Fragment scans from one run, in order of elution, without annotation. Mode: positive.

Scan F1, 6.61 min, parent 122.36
[
Mz 78.95 Int 25
Mz 80.74 Int 113
Mz 89.96 Int 23
Mz 101.90 Int 943
Mz 103.94 Int 84
Mz 104.93 Int 63
Mz 110.01 Int 199
Mz 110.71 Int 1000
Mz 122.14 Int 93
]

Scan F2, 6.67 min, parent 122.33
[
Mz 78.90 Int 27
Mz 80.72 Int 161
Mz 89.91 Int 35
Mz 101.83 Int 959
Mz 104.02 Int 102
Mz 104.96 Int 65
Mz 110.12 Int 292
Mz 110.73 Int 1000
Mz 119.46 Int 42
Mz 122.03 Int 63
]

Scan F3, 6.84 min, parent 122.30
[
Mz 80.71 Int 112
Mz 101.90 Int 730
Mz 103.99 Int 79
Mz 104.91 Int 33
Mz 110.67 Int 1000
Mz 122.07 Int 76
]

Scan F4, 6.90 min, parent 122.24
[
Mz 78.89 Int 124
Mz 79.77 Int 25
Mz 80.81 Int 528
Mz 89.89 Int 63
Mz 93.91 Int 62
Mz 101.83 Int 959
Mz 103.99 Int 314
Mz 104.84 Int 164
Mz 109.06 Int 29
Mz 110.11 Int 257
Mz 110.72 Int 1000
Mz 118.91 Int 37
Mz 119.58 Int 49
Mz 121.90 Int 168
]

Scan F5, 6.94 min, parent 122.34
[
Mz 80.77 Int 125
Mz 89.96 Int 28
Mz 101.84 Int 925
Mz 103.88 Int 77
Mz 104.94 Int 50
Mz 110.04 Int 187
Mz 110.71 Int 1000
Mz 122.10 Int 106
]

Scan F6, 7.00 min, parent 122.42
[
Mz 80.74 Int 55
Mz 101.89 Int 813
Mz 103.96 Int 30
Mz 104.91 Int 27
Mz 109.97 Int 193
Mz 110.72 Int 1000
Mz 122.12 Int 43
]

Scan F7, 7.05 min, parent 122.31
[
Mz 78.91 Int 35
Mz 80.75 Int 146
Mz 89.95 Int 20
Mz 101.84 Int 1000
Mz 103.86 Int 92
Mz 104.92 Int 80
Mz 110.15 Int 353
Mz 110.77 Int 853
Mz 119.53 Int 28
Mz 122.15 Int 74
]

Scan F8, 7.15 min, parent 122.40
[
Mz 80.78 Int 64
Mz 101.89 Int 989
Mz 103.97 Int 52
Mz 104.91 Int 24
Mz 110.08 Int 292
Mz 110.77 Int 1000
Mz 122.07 Int 64
]

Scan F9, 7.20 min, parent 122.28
[
Mz 78.84 Int 64
Mz 80.72 Int 366
Mz 89.95 Int 47
Mz 93.94 Int 48
Mz 94.89 Int 25
Mz 101.91 Int 1000
Mz 103.95 Int 190
Mz 104.85 Int 134
Mz 109.96 Int 264
Mz 110.71 Int 940
Mz 122.08 Int 147
]

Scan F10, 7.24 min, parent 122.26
[
Mz 78.92 Int 50
Mz 80.81 Int 219
Mz 89.96 Int 66
Mz 93.99 Int 20
Mz 101.90 Int 605
Mz 103.95 Int 122
Mz 104.91 Int 98
Mz 110.56 Int 1000
Mz 122.12 Int 114
]

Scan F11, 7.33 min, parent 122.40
[
Mz 80.83 Int 75
Mz 94.99 Int 20
Mz 101.86 Int 909
Mz 104.08 Int 39
Mz 104.93 Int 36
Mz 110.07 Int 154
Mz 110.73 Int 1000
Mz 122.04 Int 52
]

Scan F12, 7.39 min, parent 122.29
[
Mz 78.90 Int 33
Mz 80.81 Int 229
Mz 89.02 Int 21
Mz 89.93 Int 25
Mz 101.88 Int 723
Mz 103.88 Int 133
Mz 104.88 Int 108
Mz 110.55 Int 1000
Mz 122.05 Int 85
]

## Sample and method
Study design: Extracts and isolated major compounds from Cudrania tricuspidata and the fungus Penicillium alli were analysed by mass spectrometry, probably for molecular networking. No treatment comparison is designed.
Run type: standard
Material: 4'-O-methylalpinumisoflavone
Dataset: Cudrania Other Instrument
